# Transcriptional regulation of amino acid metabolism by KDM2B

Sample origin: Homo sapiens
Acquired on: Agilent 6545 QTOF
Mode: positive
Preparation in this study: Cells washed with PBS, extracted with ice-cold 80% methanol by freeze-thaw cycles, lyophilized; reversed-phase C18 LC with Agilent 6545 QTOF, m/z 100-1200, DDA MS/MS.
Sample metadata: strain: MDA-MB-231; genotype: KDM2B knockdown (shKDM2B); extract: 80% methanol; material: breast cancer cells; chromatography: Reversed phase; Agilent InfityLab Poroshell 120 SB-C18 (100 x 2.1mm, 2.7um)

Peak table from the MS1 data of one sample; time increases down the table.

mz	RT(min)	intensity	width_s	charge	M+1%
234.0262	2.42	1.5e5	5	-	-
639.0976	2.43	2.6e5	6	-	-
237.0859	2.45	3.7e5	4	-	-
162.0756	2.45	1.5e5	5	-	-
311.1228	2.46	4.1e5	5	1	17
258.1075	2.46	2.5e5	4	-	-
523.9967	2.46	2.4e5	20	-	-
112.0505	2.48	1.6e5	6	-	-
136.9526	2.50	2.5e5	42	-	-
159.9688	2.50	1.8e5	111	-	-
156.0650	2.51	1.5e5	4	-	-
180.1013	2.52	6.1e5	3	-	-
106.0499	2.52	1.8e5	17	-	-
161.9810	2.52	1.6e5	3	-	-
278.1237	2.53	3.0e5	5	-	-
210.1957	2.53	2.9e5	7	-	-
294.0567	2.53	2.1e5	6	-	-
220.0809	2.55	4.7e5	5	-	-
297.0563	2.55	2.8e5	6	-	-
639.0972	2.56	2.0e5	7	-	-
277.0235	2.56	1.6e5	8	-	-
233.1491	2.57	1.3e6	5	-	-
285.1772	2.57	6.6e5	5	1	15
255.0969	2.57	2.3e5	5	-	-
363.1198	2.57	1.9e5	5	-	-
347.1482	2.57	1.8e5	5	-	-
448.2084	2.57	1.6e5	5	-	-
362.1129	2.58	3.6e5	5	-	-
578.4398	2.58	1.7e5	6	-	-
692.0071	2.58	1.7e5	4	-	-
455.0884	2.59	2.1e5	6	-	-
447.2022	2.59	2.1e5	5	-	-
432.2374	2.59	1.9e5	5	-	-
323.1801	2.59	1.6e5	4	-	-
281.0790	2.59	1.6e5	3	-	-
253.1174	2.59	1.5e5	4	-	-
234.0643	2.59	1.5e5	7	-	-
192.0861	2.60	4.4e5	5	-	-
232.0262	2.60	4.3e5	8	-	-
216.0534	2.60	2.4e5	8	-	-
435.2080	2.60	1.8e5	5	-	-
129.0910	2.61	1.5e5	10	-	-
180.0862	2.64	2.9e5	27	-	-
163.0596	2.64	2.6e5	10	-	-
371.6036	2.65	1.9e5	5	-	-
106.0864	2.65	1.6e5	7	-	-
466.1120	2.66	2.9e5	6	1	21
191.1457	2.66	2.0e5	42	-	-
239.1018	2.66	1.5e5	4	-	-
202.0705	2.67	2.2e5	6	-	-
334.1595	2.67	1.6e5	5	-	-
90.0916	2.70	4.5e5	111	-	-
113.0345	2.71	2.6e5	7	-	-
366.1322	2.71	1.7e5	6	1	15
339.0577	2.72	1.6e5	4	1	10
124.0391	2.77	1.7e5	198	-	-
295.1569	2.78	8.1e5	18	-	-
402.0931	2.78	4.1e5	6	1	15
288.0638	2.78	3.8e5	5	-	-
106.0500	2.79	1.5e5	104	-	-
261.1434	2.82	7.7e5	5	1	12
466.1128	2.82	2.9e5	6	1	19
314.0907	2.82	2.1e5	7	-	-
223.9793	2.84	7.5e5	6	-	-
237.9949	2.84	1.9e5	6	-	-
107.0525	2.85	6.9e5	7	-	-
237.0860	2.85	2.9e5	5	-	-
160.0754	2.90	1.0e6	4	-	-
136.0615	2.90	8.2e5	6	-	-
312.1099	2.90	2.0e5	5	-	-
322.1062	2.91	1.3e6	5	1	12
221.0914	2.91	1.0e6	5	1	12
203.1387	2.91	7.7e5	4	-	-
177.1018	2.91	6.6e5	4	-	-
191.1386	2.92	6.1e5	5	1	8
324.0672	2.92	2.4e5	5	-	-
316.1360	2.92	1.8e5	17	-	-
276.1433	2.94	7.4e5	17	1	12
149.9606	2.94	6.4e5	60	-	-
167.9712	2.94	3.3e5	95	-	-
177.9554	2.94	2.7e5	93	-	-
191.9714	2.94	2.1e5	61	-	-
135.1013	2.95	6.2e5	4	-	-
104.9634	2.95	5.6e5	182	-	-
193.9868	2.95	2.5e5	26	-	-
161.9809	2.95	2.1e5	24	-	-
194.1169	2.96	4.5e5	24	-	-
559.1503	2.97	5.8e5	4	1	21
249.0533	2.97	5.5e5	6	1	9
362.0848	2.97	5.1e5	4	1	11
307.0433	2.97	2.0e5	4	-	-
369.0115	2.97	1.7e5	5	1	11
152.0562	2.98	1.1e6	5	-	-
119.0855	2.98	4.3e5	95	-	-
552.1779	2.98	2.8e5	4	1	25
313.0941	2.98	2.6e5	6	-	-
400.0300	2.98	2.2e5	5	-	-
306.0801	2.98	1.8e5	5	-	-
340.1412	3.00	2.3e5	6	1	15
131.0701	3.00	1.8e5	12	-	-
84.9601	3.01	2.9e5	716	-	-
337.0798	3.04	3.7e5	4	1	12
307.0829	3.04	2.2e5	4	-	-
194.0477	3.09	1.4e6	5	-	-
162.0580	3.09	8.6e5	8	-	-
262.1640	3.09	3.3e5	7	-	-
189.1229	3.09	2.9e5	4	-	-
247.1278	3.10	2.1e5	4	-	-
362.1009	3.13	4.6e5	4	1	13
86.0604	3.20	4.5e5	115	-	-
152.0702	3.20	3.2e5	10	-	-
270.1441	3.20	3.2e5	21	1	14
330.0586	3.20	2.9e5	4	-	-
373.2068	3.20	1.7e5	5	-	-
253.1177	3.20	1.5e5	4	1	20
181.9866	3.21	1.1e6	150	-	-
101.0599	3.21	2.8e5	191	-	-
193.9868	3.21	2.3e5	30	-	-
164.0916	3.21	2.1e5	7	-	-
147.0650	3.21	1.5e5	3	-	-
469.1050	3.25	2.3e5	5	1	18
187.0077	3.25	1.8e5	147	-	-
144.0653	3.26	7.5e5	6	-	-
388.1764	3.26	3.3e5	4	2	36
161.9809	3.26	2.2e5	15	-	-
210.1332	3.26	1.6e5	4	-	-
194.1169	3.27	5.2e5	33	-	-
204.0859	3.27	2.5e5	6	-	-
180.1013	3.29	1.6e5	13	-	-
499.1155	3.30	1.6e5	4	1	26
189.1229	3.31	7.2e5	4	-	-
310.1385	3.31	6.1e5	4	1	16
200.0913	3.35	3.7e5	4	-	-
263.1593	3.35	3.1e5	4	-	-
218.1015	3.35	2.8e5	4	-	-
220.0630	3.35	1.6e5	7	-	-
222.0965	3.35	1.5e5	4	-	-
328.1500	3.36	2.4e5	24	-	-
362.1549	3.36	1.8e5	4	1	18
129.0545	3.37	1.5e5	15	-	-
100.1123	3.38	8.4e5	3	-	-
253.1176	3.40	3.2e5	4	1	15
196.1540	3.41	6.5e5	4	-	-
151.0963	3.42	1.4e6	4	-	-
168.1228	3.42	7.5e5	4	-	-
297.1072	3.44	5.6e5	4	1	14
204.1226	3.44	2.1e5	7	1	9
217.1539	3.47	5.2e5	4	-	-
180.0687	3.48	1.5e6	4	-	-
311.1224	3.49	3.4e5	4	1	16
94.0654	3.50	1.5e5	62	-	-
287.0758	3.54	3.9e5	4	2	27
573.1451	3.54	2.9e5	4	1	20
314.0908	3.55	2.7e5	4	2	28
294.1444	3.58	4.9e5	5	1	19
308.0729	3.59	7.6e5	4	1	10
205.0154	3.59	3.3e5	4	-	-
367.1494	3.59	2.3e5	5	1	17
252.1606	3.59	2.2e5	4	-	-
324.0669	3.59	1.9e5	4	-	-
257.1854	3.59	1.7e5	4	-	-
220.1709	3.60	2.7e5	4	-	-
236.0335	3.60	2.5e5	4	-	-
323.0683	3.60	2.4e5	4	2	27
192.1204	3.60	2.4e5	4	-	-
189.0427	3.60	2.3e5	5	-	-
209.1742	3.60	1.7e5	3	-	-
372.2105	3.61	3.3e5	4	2	32
351.0404	3.61	1.5e5	12	1	15
117.1022	3.63	4.8e5	204	-	-
128.1069	3.63	4.3e5	20	-	-
104.1071	3.63	4.1e5	74	-	-
285.0821	3.63	2.0e5	4	1	13
122.0963	3.64	8.9e5	22	-	-
158.0963	3.64	2.9e5	21	-	-
401.2143	3.64	2.4e5	4	1	16
267.1332	3.65	2.2e5	4	-	-
133.0793	3.66	1.2e6	384	1	5
176.0928	3.66	1.8e5	72	-	-
281.1122	3.67	8.8e5	4	1	13
134.9963	3.67	7.5e5	76	-	-
89.0794	3.67	2.9e5	416	-	-
235.1684	3.67	1.5e5	95	-	-
362.1549	3.69	4.4e5	4	1	14
127.0389	3.69	4.2e5	23	-	-
464.3733	3.69	3.6e5	59	-	-
215.0477	3.69	2.7e5	4	-	-
278.1163	3.69	1.5e5	4	-	-
295.0950	3.71	2.6e5	4	1	14
91.0393	3.71	1.9e5	41	-	-
125.0387	3.75	1.6e5	58	-	-
166.9845	3.76	1.9e5	64	-	-
378.1324	3.77	2.7e5	4	1	16
204.1226	3.78	2.3e5	6	-	-
360.1387	3.78	1.6e5	4	1	16
149.0118	3.79	6.8e5	40	-	-
247.1280	3.82	8.2e5	4	-	-
271.0741	3.82	3.5e5	5	-	-
235.1104	3.82	3.4e5	3	1	22
380.1116	3.82	2.4e5	4	1	12
